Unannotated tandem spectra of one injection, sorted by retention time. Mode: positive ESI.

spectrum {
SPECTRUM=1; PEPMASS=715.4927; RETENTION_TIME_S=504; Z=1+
No.	peak_mz	Height
1	697.6986	999
2	696.8704	337
3	671.6215	370
4	669.7767	410
5	655.5447	333
6	639.5756	339
7	633.4072	665
8	591.1330	290
9	585.7056	411
10	567.5136	306
11	529.8387	372
12	478.8716	395
13	449.4297	348
14	425.3823	442
}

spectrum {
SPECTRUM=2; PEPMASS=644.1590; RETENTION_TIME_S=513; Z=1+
No.	peak_mz	Height
1	634.7760	84
2	627.4506	174
3	626.5866	406
4	625.5838	179
5	586.3290	145
6	585.3420	114
7	583.1111	476
8	562.2534	209
9	561.4843	83
10	469.4853	94
11	384.3667	111
12	383.2921	999
13	345.2301	94
14	340.4144	80
}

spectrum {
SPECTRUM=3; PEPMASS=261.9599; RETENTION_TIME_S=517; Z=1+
No.	peak_mz	Height
1	244.1926	518
2	233.1287	251
3	220.1734	905
4	180.1975	289
5	158.1031	999
}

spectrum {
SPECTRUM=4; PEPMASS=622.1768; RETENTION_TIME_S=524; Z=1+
No.	peak_mz	Height
1	604.5087	186
2	603.7217	131
3	564.4272	65
4	562.0405	90
5	537.5708	45
6	261.9377	999
7	184.0297	51
}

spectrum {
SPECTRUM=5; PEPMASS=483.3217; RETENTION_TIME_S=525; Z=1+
No.	peak_mz	Height
1	466.4196	118
2	465.2636	244
3	451.4643	58
4	422.3300	54
5	401.3595	54
6	257.3072	41
7	239.2612	76
8	227.1544	999
9	171.1455	332
10	125.0943	194
}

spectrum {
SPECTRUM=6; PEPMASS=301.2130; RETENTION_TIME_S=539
No.	peak_mz	Height
1	301.2131	999
2	283.2821	10
3	273.2999	14
4	240.2337	126
5	191.8077	5
6	179.9497	6
7	173.0976	7
8	156.1344	6
9	103.0018	6
}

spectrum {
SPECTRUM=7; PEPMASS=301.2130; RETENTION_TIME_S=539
No.	peak_mz	Height
1	282.3321	217
2	240.3026	999
}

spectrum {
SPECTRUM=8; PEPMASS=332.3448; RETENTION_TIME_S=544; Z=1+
No.	peak_mz	Height
1	314.3808	402
2	313.3907	999
3	288.2745	67
4	242.2567	53
5	157.1522	42
6	128.9432	98
7	106.0580	49
8	97.1068	41
}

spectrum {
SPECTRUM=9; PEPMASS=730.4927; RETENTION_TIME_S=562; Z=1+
No.	peak_mz	Height
1	713.7700	389
2	713.1544	799
3	671.9542	154
4	649.1041	159
5	648.1436	150
6	645.1825	124
7	601.3302	999
8	600.2631	312
9	583.2275	150
10	544.6274	309
11	527.4086	148
12	526.6111	113
13	489.1972	187
14	379.1210	119
}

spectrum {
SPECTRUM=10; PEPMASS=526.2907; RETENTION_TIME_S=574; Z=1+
No.	peak_mz	Height
1	526.2906	975
2	483.2470	44
3	465.2375	999
4	167.9807	231
}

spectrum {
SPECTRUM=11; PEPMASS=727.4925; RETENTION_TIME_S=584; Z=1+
No.	peak_mz	Height
1	709.8253	121
2	709.0749	50
3	645.3290	42
4	643.1680	61
5	612.6125	42
6	611.3895	52
7	521.5957	49
8	364.3994	999
9	363.4293	214
}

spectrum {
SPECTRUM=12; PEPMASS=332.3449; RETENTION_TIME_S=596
No.	peak_mz	Height
1	315.1212	225
2	314.3542	999
3	275.3377	69
4	274.1296	166
5	260.3290	156
6	254.9513	184
7	253.1665	104
8	250.0953	125
9	235.2519	66
10	219.2426	137
11	128.9199	212
12	121.1621	75
13	107.0790	82
14	90.0146	120
}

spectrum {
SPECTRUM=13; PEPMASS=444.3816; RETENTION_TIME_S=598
No.	peak_mz	Height
1	427.2973	720
2	426.3790	535
3	406.1942	115
4	386.3003	999
5	384.2064	138
6	377.3995	91
7	370.3251	182
8	362.8144	143
9	358.7822	84
10	356.3409	82
11	339.4155	85
12	324.3621	83
13	314.3357	100
14	304.1935	84
}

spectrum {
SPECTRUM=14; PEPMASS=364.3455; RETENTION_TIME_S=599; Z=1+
No.	peak_mz	Height
1	346.3919	599
2	345.4220	199
3	290.2517	789
4	272.3263	999
5	254.3207	224
6	253.3116	84
}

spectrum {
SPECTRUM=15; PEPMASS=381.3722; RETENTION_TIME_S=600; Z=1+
No.	peak_mz	Height
1	338.2145	769
2	326.7746	999
3	316.8523	764
4	316.8175	831
5	300.3425	928
6	287.2050	807
7	267.7816	726
8	244.8465	854
9	142.9380	777
10	96.9473	791
}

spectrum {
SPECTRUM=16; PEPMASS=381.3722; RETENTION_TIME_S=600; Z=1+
No.	peak_mz	Height
1	364.4010	999
2	363.3711	320
3	323.2079	61
4	321.2125	92
}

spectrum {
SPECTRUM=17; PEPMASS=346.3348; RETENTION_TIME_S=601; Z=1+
No.	peak_mz	Height
1	328.3071	71
2	290.2720	154
3	272.2881	999
4	271.2871	272
5	270.2913	41
6	254.2928	339
7	253.2700	150
8	149.1258	49
9	136.1599	47
10	135.0621	95
11	121.1471	78
12	98.0514	42
}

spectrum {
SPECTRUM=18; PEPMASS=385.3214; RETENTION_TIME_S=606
No.	peak_mz	Height
1	385.3205	861
2	324.3275	999
}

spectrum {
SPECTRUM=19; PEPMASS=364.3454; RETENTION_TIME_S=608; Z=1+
No.	peak_mz	Height
1	346.3666	691
2	345.3792	181
3	290.3008	739
4	272.2800	999
5	271.2977	237
6	254.2951	253
7	253.2604	68
}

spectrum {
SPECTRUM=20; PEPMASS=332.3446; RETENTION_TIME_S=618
No.	peak_mz	Height
1	315.2711	387
2	296.2579	432
3	290.3030	180
4	274.1682	197
5	256.0440	260
6	246.9255	410
7	220.2015	122
8	171.1562	94
9	149.0430	246
10	141.0959	201
11	128.8944	84
12	119.0688	613
13	106.1195	999
14	88.0694	495
}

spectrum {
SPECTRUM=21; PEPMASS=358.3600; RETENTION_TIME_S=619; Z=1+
No.	peak_mz	Height
1	340.3386	466
2	339.3553	999
3	296.3435	56
4	102.0997	47
}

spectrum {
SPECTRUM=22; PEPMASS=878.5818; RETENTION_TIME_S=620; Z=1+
No.	peak_mz	Height
1	843.7032	240
2	805.4914	94
3	796.2913	63
4	787.6321	135
5	749.2509	999
6	747.7501	106
7	731.5262	721
8	693.2860	538
9	692.2891	147
10	675.4879	113
11	637.2534	194
12	605.5994	64
13	527.3824	223
14	471.3773	57
}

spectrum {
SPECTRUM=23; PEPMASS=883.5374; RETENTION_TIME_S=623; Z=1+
No.	peak_mz	Height
1	883.5439	999
2	865.6910	7
3	823.5717	5
4	798.0370	6
5	661.5331	68
6	631.5057	9
7	606.4420	16
8	605.3724	115
9	583.6179	6
10	575.4807	8
11	527.2405	7
12	443.2694	10
}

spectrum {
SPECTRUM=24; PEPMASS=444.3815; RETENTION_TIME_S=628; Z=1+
No.	peak_mz	Height
1	427.3441	999
2	426.3880	728
3	386.3025	930
4	384.3264	296
5	383.3535	185
6	364.3649	251
7	359.2790	185
8	347.2819	369
9	346.3292	257
10	339.2501	197
11	311.3576	531
12	251.2200	296
13	211.0959	210
14	113.0850	202
}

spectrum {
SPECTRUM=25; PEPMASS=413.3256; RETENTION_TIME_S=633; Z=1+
No.	peak_mz	Height
1	396.4398	269
2	355.3029	629
3	353.1175	548
4	345.0154	999
5	331.0463	733
6	327.1858	265
7	301.2104	890
8	297.2468	355
9	287.2776	389
10	269.2432	548
11	249.1245	255
12	221.1668	285
13	195.2278	376
14	129.0767	415
}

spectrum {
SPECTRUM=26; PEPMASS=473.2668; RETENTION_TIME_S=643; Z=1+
No.	peak_mz	Height
1	456.4200	563
2	455.4561	801
3	454.3828	174
4	431.4952	117
5	417.1313	999
6	415.8526	125
7	415.0645	167
8	405.3453	132
9	397.4339	133
10	390.9641	106
11	366.9484	135
12	329.3010	579
13	315.2830	148
14	299.2501	94
}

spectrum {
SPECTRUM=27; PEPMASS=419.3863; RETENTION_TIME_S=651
No.	peak_mz	Height
1	401.4767	999
2	383.3726	226
3	375.4370	198
4	360.8458	298
5	293.1450	526
6	275.3024	633
7	211.1826	283
8	195.1613	395
9	183.1548	242
10	149.0223	598
11	127.1389	852
12	123.0279	318
13	85.0946	263
14	71.0604	177
}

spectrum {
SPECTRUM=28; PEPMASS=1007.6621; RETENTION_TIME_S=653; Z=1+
No.	peak_mz	Height
1	989.4502	999
2	976.8724	535
3	971.2350	404
4	947.6262	379
5	938.9773	399
6	935.9396	620
7	933.7274	699
8	933.0475	418
9	903.7188	806
10	717.6263	412
11	701.3490	461
12	642.5927	340
13	629.5880	614
14	595.2896	536
}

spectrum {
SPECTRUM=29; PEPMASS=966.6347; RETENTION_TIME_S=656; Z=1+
No.	peak_mz	Height
1	931.9897	999
2	931.1723	288
3	908.7032	347
4	906.5927	386
5	884.5016	811
6	819.5765	224
7	781.5092	399
8	757.7648	260
9	659.1850	372
10	640.6501	221
11	639.6579	616
12	545.4453	805
13	527.2686	241
14	489.2130	394
}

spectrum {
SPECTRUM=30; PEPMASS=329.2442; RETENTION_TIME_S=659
No.	peak_mz	Height
1	329.2446	999
2	286.3123	30
}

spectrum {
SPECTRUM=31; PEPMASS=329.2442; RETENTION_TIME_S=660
No.	peak_mz	Height
1	311.3775	287
2	310.3029	264
3	286.3357	323
4	268.2891	999
5	253.1478	45
6	117.1448	42
}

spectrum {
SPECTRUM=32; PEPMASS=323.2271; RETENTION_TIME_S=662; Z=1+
No.	peak_mz	Height
1	304.7030	609
2	295.1721	174
3	282.0700	144
4	280.2948	123
5	267.1037	336
6	262.2081	999
7	261.2581	240
8	235.2897	204
9	234.1760	199
10	207.1430	302
11	189.2135	165
12	183.0828	155
13	137.1463	138
14	83.0780	205
}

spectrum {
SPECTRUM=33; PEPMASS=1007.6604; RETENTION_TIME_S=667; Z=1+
No.	peak_mz	Height
1	990.8364	609
2	957.6383	345
3	949.8901	976
4	947.5295	265
5	933.9500	595
6	925.6638	999
7	922.6367	627
8	821.9655	308
9	789.7173	353
10	723.5902	202
11	699.5295	229
12	682.5547	246
13	643.0646	257
14	464.7138	247
}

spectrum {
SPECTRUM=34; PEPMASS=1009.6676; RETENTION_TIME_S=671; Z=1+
No.	peak_mz	Height
1	987.1282	136
2	965.4744	236
3	951.4710	200
4	949.7003	451
5	941.6868	134
6	927.4519	999
7	922.4627	90
8	869.3203	135
9	867.5319	90
10	820.5957	165
11	803.8894	124
12	708.4089	125
13	703.2432	187
14	672.7371	126
}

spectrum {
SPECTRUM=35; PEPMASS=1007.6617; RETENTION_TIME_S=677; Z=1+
No.	peak_mz	Height
1	963.5785	586
2	951.7136	440
3	949.6304	585
4	947.9722	599
5	947.2108	999
6	925.1575	715
7	919.5772	613
8	819.5457	967
9	781.4659	839
10	689.1749	493
11	632.8821	426
12	629.4748	441
13	624.4755	381
14	422.4104	487
}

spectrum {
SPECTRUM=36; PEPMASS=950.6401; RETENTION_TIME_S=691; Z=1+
No.	peak_mz	Height
1	933.9014	999
2	933.0326	715
3	932.3093	249
4	906.7255	312
5	868.7293	626
6	686.6474	238
7	680.4203	258
8	614.2667	504
9	612.1519	642
10	611.1169	268
11	595.3206	430
12	581.6252	261
13	576.2454	293
14	516.3055	479
}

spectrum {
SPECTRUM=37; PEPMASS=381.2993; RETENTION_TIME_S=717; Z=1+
No.	peak_mz	Height
1	381.3544	243
2	381.2993	737
3	381.2632	16
4	381.2035	5
5	380.4409	9
6	380.4274	9
7	380.3516	999
8	380.2566	6
}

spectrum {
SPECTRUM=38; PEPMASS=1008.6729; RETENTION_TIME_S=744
No.	peak_mz	Height
1	923.4698	180
2	823.8145	500
3	822.7768	919
4	821.3671	217
5	820.6831	157
6	767.4537	609
7	766.5554	779
8	765.7681	999
9	732.5988	158
10	731.6585	192
11	711.3397	452
12	710.2580	456
13	693.5400	240
14	654.2926	214
}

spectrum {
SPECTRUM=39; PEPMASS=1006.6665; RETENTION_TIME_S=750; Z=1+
No.	peak_mz	Height
1	962.4058	138
2	877.7537	142
3	821.5944	541
4	820.6688	642
5	765.5240	999
6	764.6779	510
7	763.4711	218
8	747.4608	247
9	731.5629	333
10	709.3792	584
11	708.0762	334
12	653.2625	319
13	599.3858	139
14	543.4316	239
}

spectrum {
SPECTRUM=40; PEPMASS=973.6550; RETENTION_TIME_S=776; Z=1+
No.	peak_mz	Height
1	955.7176	374
2	942.1285	122
3	917.6161	205
4	915.7534	157
5	888.5989	92
6	861.6827	91
7	771.5972	102
8	689.6312	135
9	659.4312	114
10	635.3785	130
11	617.2465	637
12	555.3506	999
13	463.3182	249
14	349.0182	155
}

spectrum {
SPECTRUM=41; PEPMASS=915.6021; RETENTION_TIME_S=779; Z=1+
No.	peak_mz	Height
1	898.0710	999
2	857.9758	514
3	833.4843	440
4	830.7007	792
5	828.5253	323
6	803.8978	539
7	798.2760	382
8	796.6993	370
9	775.0134	389
10	689.6721	735
11	669.5746	571
12	524.5224	455
13	513.7985	359
14	434.9376	617
}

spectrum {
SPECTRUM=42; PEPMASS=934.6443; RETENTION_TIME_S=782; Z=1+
No.	peak_mz	Height
1	899.7705	306
2	876.7684	123
3	861.5854	107
4	805.7888	126
5	787.5088	121
6	749.5309	717
7	748.9000	999
8	747.4823	141
9	731.4540	458
10	693.3905	365
11	692.7819	121
12	675.4756	157
13	637.2018	139
14	527.3831	189
}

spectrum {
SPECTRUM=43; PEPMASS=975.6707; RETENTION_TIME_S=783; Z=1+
No.	peak_mz	Height
1	959.7699	435
2	957.5730	462
3	940.5036	714
4	917.5235	999
5	915.6721	391
6	901.8917	490
7	893.1816	599
8	890.7853	579
9	843.8158	465
10	714.4572	342
11	697.0483	341
12	695.6295	331
13	633.3058	724
14	448.3040	327
}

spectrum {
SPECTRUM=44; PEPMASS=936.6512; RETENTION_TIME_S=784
No.	peak_mz	Height
1	936.6623	999
2	901.7247	127
3	851.5816	196
4	845.6432	118
5	806.3391	209
6	789.5744	92
7	751.3221	322
8	750.1884	271
9	733.5480	188
10	732.6849	194
11	695.5272	125
12	660.3168	108
13	659.4531	94
14	658.4633	101
}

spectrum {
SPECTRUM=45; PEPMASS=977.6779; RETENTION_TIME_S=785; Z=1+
No.	peak_mz	Height
1	959.9244	290
2	947.7195	221
3	919.8287	519
4	917.3760	441
5	889.9470	234
6	859.3394	213
7	834.6591	186
8	750.3566	200
9	717.5641	253
10	705.5040	134
11	693.4709	135
12	685.4818	999
13	639.5416	426
14	323.1865	141
}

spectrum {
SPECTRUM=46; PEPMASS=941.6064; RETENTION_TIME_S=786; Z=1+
No.	peak_mz	Height
1	663.5833	320
2	662.6046	999
3	661.6045	411
4	632.5634	109
5	631.5880	47
}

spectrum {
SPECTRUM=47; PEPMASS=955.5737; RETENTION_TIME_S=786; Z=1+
No.	peak_mz	Height
1	927.8126	70
2	925.7086	167
3	899.6636	999
4	898.6668	176
5	897.7526	57
6	815.6751	85
7	758.6075	50
8	736.3605	61
9	695.5755	359
10	677.4776	366
11	676.6041	55
12	663.2609	153
13	661.5550	46
14	591.4490	48
}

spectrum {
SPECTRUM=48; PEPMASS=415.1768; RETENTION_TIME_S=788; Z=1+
No.	peak_mz	Height
1	309.1570	999
2	267.1170	127
3	249.0904	795
4	231.0911	358
5	219.0982	504
6	213.1447	167
7	201.0789	330
8	189.0446	102
9	171.0863	94
10	161.0488	112
11	159.0428	625
12	149.0503	191
13	119.0955	75
14	107.0431	732
}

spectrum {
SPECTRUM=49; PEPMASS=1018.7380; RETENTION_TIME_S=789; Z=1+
No.	peak_mz	Height
1	1006.8124	246
2	975.3373	74
3	958.7458	701
4	955.5826	999
5	925.6595	263
6	903.5051	81
7	763.6804	96
8	731.4854	84
9	710.6265	85
10	695.5182	388
11	663.5039	106
12	639.4236	176
13	614.3956	69
14	403.0886	93
}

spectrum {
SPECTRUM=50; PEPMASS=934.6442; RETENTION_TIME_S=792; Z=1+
No.	peak_mz	Height
1	899.6389	645
2	860.4434	99
3	843.6925	208
4	805.3846	327
5	787.7103	364
6	749.4658	999
7	748.8341	838
8	747.7867	379
9	731.4996	751
10	693.4630	539
11	692.7621	293
12	675.4093	213
13	637.2604	255
14	527.3944	358
}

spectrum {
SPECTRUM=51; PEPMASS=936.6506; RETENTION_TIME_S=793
No.	peak_mz	Height
1	901.8599	367
2	863.1978	173
3	789.7121	330
4	751.5788	979
5	750.7430	999
6	749.8792	412
7	749.0734	145
8	733.5205	651
9	732.5428	277
10	695.4597	218
11	694.5164	461
12	693.3837	290
13	639.2341	180
14	529.3833	156
}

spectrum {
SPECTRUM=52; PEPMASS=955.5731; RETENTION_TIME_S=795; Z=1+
No.	peak_mz	Height
1	900.3896	50
2	899.6435	999
3	898.7195	79
4	843.5720	170
5	677.4811	92
}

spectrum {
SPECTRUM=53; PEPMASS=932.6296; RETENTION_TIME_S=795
No.	peak_mz	Height
1	900.5608	775
2	896.6615	284
3	889.6651	533
4	874.7357	325
5	872.5166	516
6	848.1071	407
7	816.8354	669
8	814.7739	389
9	787.6762	999
10	776.6718	638
11	747.8544	391
12	527.2270	929
13	525.4105	374
14	407.1716	429
}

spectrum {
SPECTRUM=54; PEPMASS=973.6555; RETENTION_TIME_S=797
No.	peak_mz	Height
1	955.9232	316
2	953.5401	232
3	917.5807	999
4	915.5118	524
5	913.6736	280
6	899.1953	259
7	888.5736	242
8	884.8501	226
9	871.5878	296
10	853.5892	395
11	831.7827	198
12	635.2225	222
13	489.4974	206
14	370.3016	217
}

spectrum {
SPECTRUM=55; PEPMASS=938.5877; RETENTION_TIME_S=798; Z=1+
No.	peak_mz	Height
1	896.7403	133
2	895.9210	72
3	720.6705	80
4	662.4572	641
5	661.4937	498
6	660.4451	999
7	659.4669	953
8	638.4426	279
9	637.5016	217
10	632.4486	56
11	630.5054	98
12	629.5030	107
13	259.0723	46
}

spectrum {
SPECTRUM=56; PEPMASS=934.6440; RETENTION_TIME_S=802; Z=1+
No.	peak_mz	Height
1	917.8568	365
2	902.5251	957
3	899.9174	556
4	876.4962	468
5	874.7249	824
6	852.3409	857
7	847.8734	440
8	816.4871	540
9	749.4476	415
10	748.6025	510
11	731.5818	724
12	693.3231	999
13	584.1826	399
14	526.2297	368
}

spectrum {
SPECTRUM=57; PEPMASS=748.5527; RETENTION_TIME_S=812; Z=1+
No.	peak_mz	Height
1	748.5435	43
2	730.5548	135
3	522.3647	999
4	504.3658	444
5	494.2764	505
6	476.2841	281
7	183.9869	543
}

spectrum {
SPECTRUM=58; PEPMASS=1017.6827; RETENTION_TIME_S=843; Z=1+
No.	peak_mz	Height
1	999.6661	431
2	974.2692	670
3	960.6004	404
4	959.6571	342
5	958.5814	999
6	954.1832	300
7	901.5865	290
8	893.1038	311
9	873.4441	480
10	865.6090	505
11	791.9708	322
12	752.6327	962
13	739.3868	519
14	639.6010	400
}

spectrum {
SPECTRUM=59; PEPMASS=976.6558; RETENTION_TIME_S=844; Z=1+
No.	peak_mz	Height
1	735.1890	206
2	734.2557	98
3	731.5599	59
4	679.1224	506
5	678.0972	134
6	677.1730	50
7	625.4188	46
8	623.1995	999
9	622.0466	169
10	621.1371	44
11	569.3646	150
12	563.2882	88
13	513.2587	180
14	457.1625	233
}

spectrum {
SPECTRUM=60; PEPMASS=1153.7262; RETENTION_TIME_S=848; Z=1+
No.	peak_mz	Height
1	1136.2397	382
2	1135.5543	622
3	1122.8123	314
4	1109.9917	999
5	1109.2096	477
6	1096.6273	280
7	1094.0247	461
8	1093.3738	638
9	1086.7426	272
10	1053.2242	252
11	1038.4771	307
12	1011.4717	301
13	839.7006	290
14	690.4877	431
}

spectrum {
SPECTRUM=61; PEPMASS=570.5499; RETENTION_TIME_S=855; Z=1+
No.	peak_mz	Height
1	570.5457	103
2	553.4854	356
3	552.6202	148
4	496.5958	99
5	459.6578	50
6	371.3994	55
7	283.2691	45
8	272.2451	999
9	225.1962	708
10	135.1351	41
11	122.9639	65
}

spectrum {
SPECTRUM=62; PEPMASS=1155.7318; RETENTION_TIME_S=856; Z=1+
No.	peak_mz	Height
1	1137.8425	999
2	1128.8752	522
3	1122.7355	352
4	1114.3776	275
5	1095.0223	455
6	1014.8381	344
7	1005.5529	461
8	927.6445	268
9	878.3013	611
10	841.0616	432
11	799.1919	259
12	745.5329	373
13	744.7819	580
14	605.7891	330
}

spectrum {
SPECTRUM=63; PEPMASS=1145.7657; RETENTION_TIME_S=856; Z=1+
No.	peak_mz	Height
1	1128.0393	418
2	1123.6823	707
3	1115.9260	533
4	1106.0114	241
5	1103.2803	274
6	1087.6974	967
7	1077.4418	370
8	1063.3801	999
9	1058.0808	388
10	1041.6846	657
11	1023.9967	404
12	935.7986	410
13	903.0349	530
14	577.5472	325
}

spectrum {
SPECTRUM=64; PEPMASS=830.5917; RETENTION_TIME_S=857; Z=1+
No.	peak_mz	Height
1	813.8069	489
2	812.8533	489
3	811.6149	366
4	772.7635	255
5	771.7795	296
6	770.6387	271
7	769.5139	267
8	746.1275	255
9	744.7416	254
10	688.6951	251
11	645.6116	999
12	571.7421	983
13	570.6769	478
14	283.0798	245
}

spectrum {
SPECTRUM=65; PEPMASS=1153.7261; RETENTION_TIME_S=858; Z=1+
No.	peak_mz	Height
1	1118.5320	455
2	1110.0740	436
3	1097.7705	396
4	1093.9656	429
5	1069.2286	345
6	1022.6295	472
7	1006.7097	999
8	968.3871	490
9	967.4427	415
10	856.2245	545
11	853.9407	612
12	800.4549	547
13	732.5225	466
14	259.1012	627
}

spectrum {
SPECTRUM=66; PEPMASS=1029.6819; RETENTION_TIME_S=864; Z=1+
No.	peak_mz	Height
1	984.2064	861
2	947.6341	765
3	944.3963	751
4	931.7070	335
5	921.9485	999
6	902.6506	322
7	798.7007	466
8	789.7598	357
9	787.6951	485
10	752.3113	639
11	737.7620	614
12	679.7916	363
13	451.3903	379
14	316.3876	356
}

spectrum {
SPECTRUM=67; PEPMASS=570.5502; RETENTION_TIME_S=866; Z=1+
No.	peak_mz	Height
1	553.3530	223
2	496.5692	118
3	371.3104	48
4	272.2903	999
5	271.3170	66
6	254.2715	115
7	225.1787	465
8	207.2295	79
9	163.1640	41
10	137.1693	40
11	135.1488	94
12	123.1165	44
13	121.1507	49
}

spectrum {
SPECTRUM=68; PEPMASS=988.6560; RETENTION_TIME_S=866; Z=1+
No.	peak_mz	Height
1	747.4456	162
2	746.7595	108
3	745.7902	51
4	693.4235	45
5	691.2557	440
6	690.3831	253
7	689.4772	66
8	637.5680	48
9	635.1291	999
10	633.7100	136
11	581.3880	235
12	563.2545	65
13	525.3145	149
14	469.2068	334
}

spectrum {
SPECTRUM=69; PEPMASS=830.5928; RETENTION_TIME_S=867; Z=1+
No.	peak_mz	Height
1	812.6655	999
2	772.6766	309
3	770.7855	145
4	767.3613	174
5	745.3663	136
6	743.7220	128
7	689.6233	191
8	681.3563	144
9	645.7974	290
10	629.6027	204
11	571.6906	301
12	570.6902	621
13	283.2425	215
14	239.2288	157
}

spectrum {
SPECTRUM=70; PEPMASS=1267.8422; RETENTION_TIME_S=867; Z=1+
No.	peak_mz	Height
1	1251.4520	547
2	1229.2126	679
3	1211.9315	394
4	1209.4219	435
5	1185.3833	342
6	1124.0294	397
7	1111.6918	391
8	1107.9314	792
9	1097.8221	992
10	986.4332	999
11	959.7181	812
12	933.6070	317
13	764.6804	817
14	635.2778	682
}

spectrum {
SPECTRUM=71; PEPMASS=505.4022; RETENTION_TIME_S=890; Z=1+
No.	peak_mz	Height
1	488.4767	999
2	487.4816	771
3	475.0600	201
4	467.3506	151
5	463.4660	140
6	445.4021	311
7	433.9348	137
8	431.0639	143
9	418.4085	221
10	385.3931	130
11	350.4165	241
12	329.3636	379
13	274.0998	193
14	221.1381	132
}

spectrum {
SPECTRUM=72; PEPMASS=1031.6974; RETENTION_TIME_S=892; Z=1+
No.	peak_mz	Height
1	1014.7547	595
2	1014.1069	277
3	1012.7542	445
4	971.5076	999
5	911.6436	455
6	899.7460	253
7	871.1890	288
8	852.4513	236
9	803.3664	227
10	755.2772	340
11	753.5507	276
12	725.0731	253
13	637.2067	414
14	612.0867	459
}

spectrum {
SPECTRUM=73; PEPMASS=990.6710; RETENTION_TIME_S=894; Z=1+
No.	peak_mz	Height
1	881.1257	102
2	731.4188	116
3	699.3325	91
4	695.4554	200
5	639.3976	182
6	619.2803	120
7	583.3319	559
8	563.2322	243
9	527.2678	577
10	511.3709	63
11	484.0491	62
12	471.2044	999
13	323.1504	125
14	219.1758	433
}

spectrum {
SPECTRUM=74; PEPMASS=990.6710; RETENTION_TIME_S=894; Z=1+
No.	peak_mz	Height
1	749.2308	221
2	748.2059	105
3	731.5115	58
4	695.5916	52
5	693.2001	605
6	692.0687	206
7	639.4307	44
8	637.1801	999
9	635.9348	126
10	635.1109	75
11	583.3850	256
12	563.2953	84
13	527.3017	189
14	471.2825	352
}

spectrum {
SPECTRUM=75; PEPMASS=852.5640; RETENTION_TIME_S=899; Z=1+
No.	peak_mz	Height
1	765.4536	184
2	727.9478	64
3	621.3397	71
4	592.7473	61
5	575.6321	65
6	524.5197	69
7	520.0089	60
8	506.3552	92
9	445.2415	62
10	315.0152	62
11	286.9922	999
12	248.9364	64
13	184.0744	381
14	149.0698	69
}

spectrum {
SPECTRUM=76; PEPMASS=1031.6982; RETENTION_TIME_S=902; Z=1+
No.	peak_mz	Height
1	1014.6996	999
2	1013.4157	337
3	1012.6814	313
4	996.9051	307
5	995.6572	355
6	993.6263	532
7	987.8628	409
8	984.9437	728
9	971.4293	961
10	944.8051	414
11	879.7739	529
12	681.7260	486
13	628.8162	356
14	269.2626	429
}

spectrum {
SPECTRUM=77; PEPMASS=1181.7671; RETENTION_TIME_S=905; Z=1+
No.	peak_mz	Height
1	1147.1718	812
2	1143.4619	798
3	1122.8137	778
4	1121.7664	743
5	1078.6337	778
6	1069.0542	976
7	907.6520	604
8	890.7668	576
9	879.6229	999
10	819.9392	838
11	661.4739	576
12	623.3506	600
13	611.4271	652
14	588.9054	587
}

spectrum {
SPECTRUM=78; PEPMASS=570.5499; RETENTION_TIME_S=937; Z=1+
No.	peak_mz	Height
1	553.5898	75
2	496.5707	118
3	328.3840	151
4	272.3085	999
5	254.3071	204
6	225.1803	474
7	158.1787	51
8	149.1546	61
9	137.1662	52
10	135.0805	75
11	123.1475	40
}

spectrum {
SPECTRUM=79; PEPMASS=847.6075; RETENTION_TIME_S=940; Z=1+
No.	peak_mz	Height
1	830.8905	330
2	829.6603	387
3	791.0483	627
4	788.4133	304
5	787.7889	419
6	765.6393	372
7	662.6700	543
8	587.5529	282
9	509.3834	999
10	506.4267	632
11	505.3688	352
12	483.4495	315
13	459.2939	766
14	411.3660	545
}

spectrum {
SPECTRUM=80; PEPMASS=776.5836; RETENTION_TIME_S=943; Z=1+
No.	peak_mz	Height
1	758.6602	66
2	717.6320	86
3	522.3828	999
4	504.4120	455
5	184.0426	345
}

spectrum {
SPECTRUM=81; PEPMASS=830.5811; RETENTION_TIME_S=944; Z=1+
No.	peak_mz	Height
1	812.2645	512
2	801.8660	357
3	795.1993	277
4	772.6891	254
5	771.4928	890
6	748.5990	266
7	745.6127	506
8	743.3954	999
9	571.8016	444
10	570.6643	863
11	491.3815	214
12	473.2686	376
13	463.2196	290
14	184.0395	287
}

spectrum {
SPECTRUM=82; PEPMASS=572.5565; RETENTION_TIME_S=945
No.	peak_mz	Height
1	555.4519	89
2	554.6735	138
3	498.6021	130
4	497.5789	101
5	329.4069	154
6	274.3017	454
7	273.2910	999
8	272.3008	717
9	256.2417	88
10	226.2851	355
11	225.1645	463
12	149.1225	91
13	137.1363	107
14	135.1014	136
}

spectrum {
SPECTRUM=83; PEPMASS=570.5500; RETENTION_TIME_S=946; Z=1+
No.	peak_mz	Height
1	496.5030	123
2	328.3439	148
3	272.2710	999
4	271.3192	45
5	254.2706	216
6	225.1846	585
7	207.1972	53
8	151.1871	41
9	149.1276	75
10	137.1283	50
11	135.0658	121
12	123.0330	49
13	121.0413	68
}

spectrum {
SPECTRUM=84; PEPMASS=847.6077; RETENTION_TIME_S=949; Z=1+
No.	peak_mz	Height
1	829.6963	716
2	790.3054	320
3	789.6398	253
4	788.9113	453
5	787.8956	270
6	746.5018	613
7	662.7617	790
8	648.7729	501
9	603.6000	263
10	509.4836	999
11	506.4235	430
12	285.1743	244
13	283.1388	616
14	222.0512	501
}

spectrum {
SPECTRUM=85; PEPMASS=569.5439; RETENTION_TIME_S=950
No.	peak_mz	Height
1	495.5282	153
2	271.2791	999
3	253.2988	223
4	225.1952	405
5	149.1100	52
6	137.0786	54
7	135.1116	71
8	122.9739	42
}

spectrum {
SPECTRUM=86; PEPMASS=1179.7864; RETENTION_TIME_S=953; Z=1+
No.	peak_mz	Height
1	1162.0760	311
2	1121.1339	392
3	1104.8929	289
4	914.6853	519
5	896.8259	365
6	874.5974	999
7	659.4446	335
8	652.2610	436
9	593.3898	324
10	592.2384	960
11	554.4169	259
12	367.1741	319
13	365.3645	578
14	287.0771	356
}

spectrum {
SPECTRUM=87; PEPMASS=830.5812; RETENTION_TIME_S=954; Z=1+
No.	peak_mz	Height
1	813.5143	212
2	812.3595	590
3	772.6185	999
4	771.3727	338
5	749.3909	142
6	743.5389	698
7	740.4877	101
8	645.6422	149
9	587.3099	116
10	571.3889	161
11	570.5278	539
12	467.3067	101
13	463.2542	119
14	207.9467	95
}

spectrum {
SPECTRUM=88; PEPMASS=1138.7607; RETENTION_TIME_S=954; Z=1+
No.	peak_mz	Height
1	879.4643	84
2	874.5464	179
3	843.5436	354
4	787.4808	346
5	731.4191	845
6	729.2925	91
7	711.2838	98
8	675.3560	741
9	619.2931	641
10	563.2302	999
11	527.3010	79
12	471.2357	87
13	415.1761	178
14	219.1753	346
}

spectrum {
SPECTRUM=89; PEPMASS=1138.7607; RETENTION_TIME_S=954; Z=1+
No.	peak_mz	Height
1	897.2208	301
2	843.5712	173
3	841.2659	729
4	840.2122	215
5	839.2220	85
6	787.4708	174
7	785.3631	712
8	784.5512	625
9	731.4491	847
10	729.2792	999
11	728.2833	327
12	675.3952	598
13	619.3242	406
14	563.2186	401
}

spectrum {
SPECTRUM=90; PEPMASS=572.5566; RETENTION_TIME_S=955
No.	peak_mz	Height
1	498.5802	105
2	497.6528	97
3	330.3448	94
4	329.3718	130
5	274.2578	362
6	273.2527	999
7	272.2374	784
8	255.2094	243
9	254.2491	168
10	226.1781	425
11	225.2253	544
12	149.1151	118
13	136.0275	101
14	135.0249	185
}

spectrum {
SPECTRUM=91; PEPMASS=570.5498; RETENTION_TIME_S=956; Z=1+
No.	peak_mz	Height
1	497.5267	89
2	496.5654	84
3	329.3472	71
4	328.3299	88
5	273.2703	390
6	272.2531	999
7	255.2674	85
8	226.2702	125
9	225.1450	463
10	207.2267	53
11	149.0679	67
12	137.0551	55
13	135.0043	113
14	123.1107	53
}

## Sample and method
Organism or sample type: Homo sapiens
Instrument: LTQ Orbitrap Velos
Sample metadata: material: cells; time: 48 h; treatment: viral protein orf8 plasmid; strain: HEK293T
Title: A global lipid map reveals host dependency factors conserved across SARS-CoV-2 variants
